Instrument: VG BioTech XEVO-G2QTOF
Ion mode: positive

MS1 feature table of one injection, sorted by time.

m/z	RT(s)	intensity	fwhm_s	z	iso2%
454.016	187	2.3e2	12	-	-
157.052	187	1.8e2	12	-	-
171.102	187	1.8e2	8	-	-
365.063	188	4.8e2	3	-	-
762.105	188	4.0e2	10	-	-
433.158	188	3.4e2	5	-	-
270.008	188	3.1e2	6	-	-
221.095	188	2.5e2	12	-	-
566.254	188	1.6e2	4	-	-
708.215	188	1.6e2	8	-	-
449.105	189	4.1e2	4	-	-
549.253	189	2.4e2	4	-	-
426.176	189	2.2e2	12	-	-
175.152	189	1.3e2	6	-	-
109.100	189	1.2e2	11	-	-
393.151	191	4.7e2	4	-	-
402.184	191	4.1e2	8	2	-
611.142	191	3.5e2	8	-	-
675.185	191	1.5e2	8	-	-
129.054	191	1.2e2	9	-	-
871.227	191	4.2e2	14	-	-
265.157	191	3.6e2	20	-	-
130.965	191	2.3e2	13	-	-
171.137	191	1.4e2	16	-	-
157.045	191	1.2e2	8	-	-
495.720	192	5.5e2	5	-	-
531.154	192	4.2e2	9	-	-
484.195	192	3.9e2	4	-	-
684.224	192	3.7e2	7	-	-
685.237	192	3.5e2	7	-	-
323.121	192	3.3e2	6	-	-
131.085	192	3.2e2	5	-	-
476.176	192	2.5e2	9	-	-
665.223	192	2.0e2	5	-	-
195.010	192	1.6e2	5	-	-
229.155	193	5.6e2	4	-	-
339.107	193	4.8e2	9	-	-
387.206	193	3.6e2	12	-	-
110.017	193	3.2e2	9	-	-
182.982	193	2.1e2	12	-	-
121.064	193	1.9e2	9	-	-
694.266	195	5.3e2	7	-	-
608.232	195	4.4e2	6	-	-
549.160	195	3.4e2	7	-	-
330.483	195	2.3e2	6	-	-
446.175	195	2.3e2	10	-	-
137.097	195	2.0e2	6	-	-
426.167	195	1.9e2	8	-	-
251.136	196	2.7e2	9	-	-
757.210	196	2.7e2	8	-	-
416.703	196	1.7e2	3	-	-
345.143	196	1.3e2	12	-	-
127.039	196	2.7e2	8	-	-
457.088	196	2.4e2	3	-	-
111.019	196	1.8e2	7	-	-
169.124	196	1.6e2	15	-	-
182.081	197	4.3e2	3	-	-
375.143	197	3.5e2	7	-	-
423.192	197	2.2e2	4	-	-
123.079	197	1.4e2	8	-	-
206.082	198	4.9e2	4	-	-
197.083	198	2.6e2	10	-	-
153.090	198	2.5e2	3	-	-
197.121	199	4.4e2	8	-	-
325.117	199	3.8e2	12	-	-
652.253	199	2.5e2	11	-	-
527.196	199	1.8e2	14	-	-
343.089	199	1.6e2	10	-	-
374.132	199	1.3e2	9	-	-
155.107	199	1.3e2	17	-	-
167.106	200	5.7e2	10	-	-
163.111	200	4.7e2	7	-	-
186.056	200	4.2e2	8	-	-
199.133	200	3.5e2	10	-	-
476.188	200	3.3e2	14	-	-
357.118	200	3.1e2	10	-	-
660.182	200	3.0e2	6	-	-
871.254	200	2.8e2	10	-	-
137.059	200	2.6e2	26	-	-
183.101	200	1.7e2	16	-	-
307.096	203	5.5e2	10	-	-
153.126	203	2.4e2	10	-	-
402.169	203	1.6e2	10	-	-
198.117	203	1.2e2	7	-	-
157.050	204	4.7e2	7	-	-
750.314	204	3.0e2	10	-	-
227.166	205	3.4e2	7	-	-
175.075	206	5.4e2	6	-	-
727.202	206	3.4e2	6	-	-
490.161	206	2.9e2	6	-	-
708.184	206	2.0e2	14	-	-
211.132	207	5.2e2	9	-	-
107.085	207	3.6e2	6	-	-
121.101	207	2.9e2	7	-	-
145.102	207	2.8e2	10	-	-
151.113	207	2.7e2	11	-	-
123.116	207	2.7e2	8	-	-
147.078	207	1.7e2	18	-	-
133.101	210	3.5e2	26	-	-
165.091	210	3.1e2	12	-	-
131.085	210	3.0e2	6	-	-
709.178	210	2.3e2	7	-	-
605.252	210	1.9e2	11	-	-
426.103	210	1.5e2	12	-	-
371.154	211	5.7e2	5	-	-
182.080	211	4.1e2	10	-	-
369.182	211	3.5e2	11	-	-
670.250	211	3.2e2	8	-	-
85.029	211	2.5e2	8	-	-
549.266	211	2.4e2	7	-	-
475.172	211	1.5e2	7	-	-
293.098	212	4.1e2	8	-	-
253.140	212	3.3e2	6	-	-
447.182	212	2.8e2	4	-	-
465.165	212	1.9e2	10	-	-
111.018	212	1.5e2	10	-	-
723.238	212	1.5e2	8	-	-
433.146	212	1.3e2	7	-	-
481.121	212	1.2e2	4	-	-
668.248	213	5.5e2	7	-	-
519.191	213	4.2e2	3	-	-
519.209	213	3.3e2	5	-	-
169.086	213	1.7e2	4	-	-
154.990	213	1.4e2	9	-	-
210.117	213	1.2e2	5	-	-
312.124	214	5.4e2	3	-	-
181.049	214	4.3e2	7	-	-
219.107	214	3.1e2	12	-	-
193.119	214	1.2e2	13	-	-
627.179	215	2.8e2	6	-	-
345.127	215	2.4e2	6	-	-
190.128	215	1.4e2	10	-	-
141.956	215	1.3e2	10	-	-
781.226	216	5.7e2	4	-	-
625.167	216	4.3e2	4	-	-
183.141	216	3.1e2	10	-	-
523.194	216	3.0e2	6	-	-
221.117	216	2.2e2	10	-	-
223.130	216	2.0e2	10	-	-
227.134	216	1.5e2	9	-	-
417.159	216	1.2e2	8	-	-
725.235	216	3.8e2	4	-	-
195.064	216	2.3e2	9	-	-
331.116	216	1.7e2	4	-	-
822.300	216	1.3e2	4	-	-
155.105	218	3.2e2	11	-	-
409.122	218	2.1e2	11	-	-
237.150	218	1.7e2	7	-	-
499.142	218	1.3e2	7	-	-
620.259	219	5.2e2	5	-	-
393.082	219	3.8e2	3	-	-
648.220	219	3.3e2	6	-	-
604.264	219	3.2e2	6	-	-
183.137	219	2.7e2	7	-	-
678.232	219	2.6e2	7	-	-
534.195	219	2.2e2	7	-	-
182.985	219	2.2e2	8	-	-
652.245	219	2.1e2	8	1	-
594.281	219	2.0e2	5	-	-
157.051	219	1.7e2	3	-	-
111.020	219	1.7e2	5	-	-
210.155	219	1.5e2	7	-	-
109.102	219	1.4e2	8	-	-
243.157	220	2.2e2	13	-	-
219.119	220	2.1e2	5	-	-
523.205	220	2.0e2	8	-	-
551.198	220	1.9e2	9	-	-
293.626	220	1.7e2	11	-	-
637.244	221	2.9e2	10	-	-
586.256	221	1.9e2	8	-	-
175.062	221	1.9e2	10	-	-
694.220	221	3.9e2	4	-	-
145.028	221	3.5e2	3	-	-
169.123	221	2.3e2	15	-	-
627.158	221	2.2e2	9	-	-
125.095	221	1.5e2	4	-	-
637.231	221	1.4e2	10	-	-
705.162	221	1.3e2	12	-	-
538.214	222	3.8e2	7	-	-
130.966	222	2.6e2	24	-	-
775.296	222	1.7e2	8	-	-
154.991	222	1.4e2	17	-	-
677.246	222	1.3e2	8	-	-
163.110	223	4.3e2	8	-	-
233.113	223	4.3e2	8	-	-
606.266	223	3.6e2	18	-	-
251.125	223	2.8e2	8	-	-
210.147	223	2.8e2	8	-	-
343.133	223	2.8e2	7	-	-
549.186	223	2.2e2	6	-	-
139.112	223	2.0e2	27	-	-
179.142	223	1.2e2	6	-	-
495.207	223	1.2e2	7	-	-
612.148	224	4.9e2	8	-	-
432.261	224	4.7e2	5	-	-
549.252	224	4.6e2	8	-	-
147.116	224	3.7e2	6	-	-
169.118	224	3.6e2	7	-	-
725.250	224	3.5e2	8	-	-
181.121	224	3.3e2	7	-	-
